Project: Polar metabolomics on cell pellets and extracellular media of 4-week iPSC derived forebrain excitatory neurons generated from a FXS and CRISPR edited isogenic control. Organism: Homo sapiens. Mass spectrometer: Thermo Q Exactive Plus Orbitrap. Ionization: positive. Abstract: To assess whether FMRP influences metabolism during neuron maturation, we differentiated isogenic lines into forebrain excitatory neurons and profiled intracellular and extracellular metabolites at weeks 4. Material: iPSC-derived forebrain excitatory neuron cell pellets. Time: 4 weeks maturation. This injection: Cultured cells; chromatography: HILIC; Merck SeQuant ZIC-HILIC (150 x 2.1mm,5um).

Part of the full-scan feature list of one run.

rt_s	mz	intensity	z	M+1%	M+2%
12	133.101	2.7e4	-	-	-
13	156.042	3.3e4	-	-	-
15	170.129	2.8e4	-	-	-
16	118.087	6.3e5	-	-	-
16	212.128	4.0e4	-	-	-
16	203.107	3.1e4	-	-	-
16	192.077	3.1e4	-	-	-
16	111.067	2.5e4	-	-	-
16	167.107	2.5e4	-	-	-
18	134.097	3.7e4	-	-	-
18	194.129	3.4e4	-	-	-
18	252.159	3.2e4	-	-	-
18	211.144	3.2e4	-	-	-
19	332.279	3.2e4	-	-	-
19	134.118	3.1e4	-	-	-
19	101.035	2.9e4	-	-	-
22	319.284	3.9e4	-	-	-
22	141.077	3.4e4	-	-	-
22	209.129	3.3e4	-	-	-
22	105.070	3.3e4	-	-	-
22	164.071	3.1e4	-	-	-
22	130.111	2.9e4	-	-	-
22	230.175	2.8e4	-	-	-
22	250.892	2.7e4	-	-	-
23	125.060	3.7e4	-	-	-
23	184.097	3.6e4	-	-	-
23	180.077	2.3e4	-	-	-
25	130.163	1.2e5	-	-	-
25	336.311	3.7e4	-	-	-
25	204.138	3.2e4	-	-	-
25	207.018	3.2e4	-	-	-
26	130.169	4.3e4	-	-	-
26	130.168	3.7e4	-	-	-
26	146.118	3.1e4	-	-	-
26	179.082	3.0e4	-	-	-
28	130.155	1.9e5	-	-	-
28	306.072	5.1e4	-	-	-
28	130.207	3.3e4	-	-	-
28	214.180	3.3e4	-	-	-
28	195.088	3.0e4	-	-	-
28	95.025	2.9e4	-	-	-
28	207.124	2.9e4	-	-	-
29	272.258	4.6e4	-	-	-
29	214.217	3.8e4	-	-	-
29	264.196	3.7e4	-	-	-
29	96.064	3.4e4	-	-	-
31	773.273	3.6e4	-	-	-
31	171.077	3.1e4	-	-	-
31	195.138	2.7e4	-	-	-
32	146.060	4.0e4	-	-	-
32	236.073	3.0e4	-	-	-
32	377.229	2.7e4	-	-	-
32	192.175	2.5e4	-	-	-
34	772.273	3.9e4	-	-	-
34	822.753	3.8e4	-	-	-
34	244.933	3.4e4	-	-	-
34	394.353	3.4e4	-	-	-
34	254.175	3.3e4	-	-	-
34	107.086	3.1e4	-	-	-
35	850.783	3.9e4	-	-	-
35	192.077	3.6e4	-	-	-
36	105.045	1.2e5	-	-	-
36	130.155	7.7e4	-	-	-
36	131.165	5.5e4	-	-	-
36	280.121	5.0e4	-	-	-
36	83.050	4.2e4	-	-	-
36	151.112	4.0e4	-	-	-
36	182.081	3.6e4	-	-	-
36	154.061	3.4e4	-	-	-
36	193.098	3.2e4	-	-	-
36	98.985	3.0e4	-	-	-
36	207.018	2.7e4	-	-	-
38	197.092	4.5e4	-	-	-
38	113.091	3.6e4	-	-	-
38	279.101	3.2e4	-	-	-
39	848.769	3.6e4	-	-	-
39	203.184	3.0e4	-	-	-
39	209.154	2.4e4	-	-	-
41	124.112	4.0e4	-	-	-
41	273.167	3.2e4	-	-	-
41	196.170	2.8e4	-	-	-
41	226.123	2.7e4	-	-	-
42	213.233	5.1e4	-	-	-
42	133.106	4.2e4	-	-	-
42	167.090	3.0e4	-	-	-
42	211.144	2.9e4	-	-	-
42	336.311	2.9e4	-	-	-
44	272.259	2.8e4	-	-	-
44	134.060	2.6e4	-	-	-
45	139.050	9.8e4	-	-	-
45	138.128	4.7e4	-	-	-
45	232.181	3.7e4	-	-	-
45	106.066	2.6e4	-	-	-
47	136.062	5.2e5	-	-	-
47	337.296	6.5e4	-	-	-
47	314.269	3.1e4	-	-	-
47	229.236	2.8e4	-	-	-
48	332.280	3.2e4	-	-	-
48	150.027	3.1e4	-	-	-
48	283.166	2.9e4	-	-	-
48	232.119	2.5e4	-	-	-
50	167.107	4.2e4	-	-	-
50	177.077	3.6e4	-	-	-
50	186.149	3.5e4	-	-	-
50	312.363	3.3e4	-	-	-
50	290.269	3.1e4	-	-	-
50	228.123	3.0e4	-	-	-
51	123.117	3.6e4	-	-	-
51	214.108	2.8e4	-	-	-
53	162.103	4.6e4	-	-	-
53	206.154	3.8e4	-	-	-
53	392.288	3.8e4	-	-	-
53	205.109	2.9e4	-	-	-
53	175.090	2.8e4	-	-	-
53	126.078	2.7e4	-	-	-
53	847.293	2.6e4	-	-	-
53	168.066	2.5e4	-	-	-
53	107.086	2.3e4	-	-	-
53	108.045	2.3e4	-	-	-
54	237.196	8.2e5	1	14	-
54	155.093	4.3e4	-	-	-
54	311.269	3.9e4	-	-	-
54	107.071	2.9e4	-	-	-
54	212.128	2.8e4	-	-	-
54	132.081	2.7e4	-	-	-
57	83.061	7.3e5	-	-	-
57	136.048	3.2e4	-	-	-
58	272.258	2.6e4	-	-	-
58	279.102	2.6e4	-	-	-
58	88.074	2.4e4	-	-	-
61	377.229	2.6e4	-	-	-
61	93.041	2.3e4	-	-	-
61	400.887	2.2e4	-	-	-
63	125.038	2.5e4	-	-	-
63	103.132	2.0e4	-	-	-
64	192.077	1.9e4	-	-	-
66	136.062	4.0e5	-	-	-
66	253.216	2.3e4	-	-	-
67	199.217	1.4e5	-	-	-
67	394.353	2.4e4	-	-	-
69	105.045	1.2e5	-	-	-
69	214.180	2.6e4	-	-	-
70	71.069	2.1e4	-	-	-
72	76.040	2.8e4	-	-	-
73	140.959	2.6e4	-	-	-
73	376.306	2.3e4	-	-	-
73	98.985	2.1e4	-	-	-
74	168.123	2.1e4	-	-	-
74	610.184	1.9e4	-	-	-
76	171.077	3.5e4	-	-	-
76	190.126	2.1e4	-	-	-
77	215.139	2.3e4	-	-	-
79	214.253	2.8e4	-	-	-
79	421.174	2.7e4	-	-	-
80	204.102	2.1e4	-	-	-
83	83.061	7.4e5	-	-	-
85	182.191	9.2e4	-	-	-
85	173.165	3.9e4	-	-	-
86	256.264	3.5e4	-	-	-
86	97.992	3.1e4	-	-	-
86	97.065	2.9e4	-	-	-
86	186.186	2.8e4	-	-	-
86	228.146	2.5e4	-	-	-
88	150.092	3.9e4	-	-	-
88	280.163	3.9e4	-	-	-
88	328.296	3.9e4	-	-	-
88	311.270	3.8e4	-	-	-
88	322.910	3.5e4	-	-	-
88	168.066	3.2e4	-	-	-
88	848.769	3.2e4	-	-	-
88	280.121	2.8e4	-	-	-
88	222.149	2.7e4	-	-	-
88	241.180	2.5e4	-	-	-
88	194.129	2.5e4	-	-	-
88	206.154	2.5e4	-	-	-
88	203.184	2.3e4	-	-	-
89	83.061	7.5e5	-	-	-
89	97.077	6.7e5	-	-	-
89	168.069	1.9e5	-	-	-
89	122.060	3.8e4	-	-	-
89	290.269	3.4e4	-	-	-
89	88.079	2.9e4	-	-	-
89	170.129	2.7e4	-	-	-
89	262.144	2.6e4	-	-	-
89	182.081	2.6e4	-	-	-
89	212.128	2.4e4	-	-	-
89	283.166	2.3e4	-	-	-
90	212.184	3.8e4	-	-	-
90	846.292	3.4e4	-	-	-
90	209.190	3.3e4	-	-	-
90	876.799	3.2e4	-	-	-
90	290.884	3.2e4	-	-	-
90	164.107	3.0e4	-	-	-
90	252.160	2.8e4	-	-	-
90	251.201	2.2e4	-	-	-
92	339.312	1.5e5	-	-	-
92	551.632	3.8e4	-	-	-
92	83.050	3.5e4	-	-	-
93	140.959	3.0e4	-	-	-
95	209.129	3.1e4	-	-	-
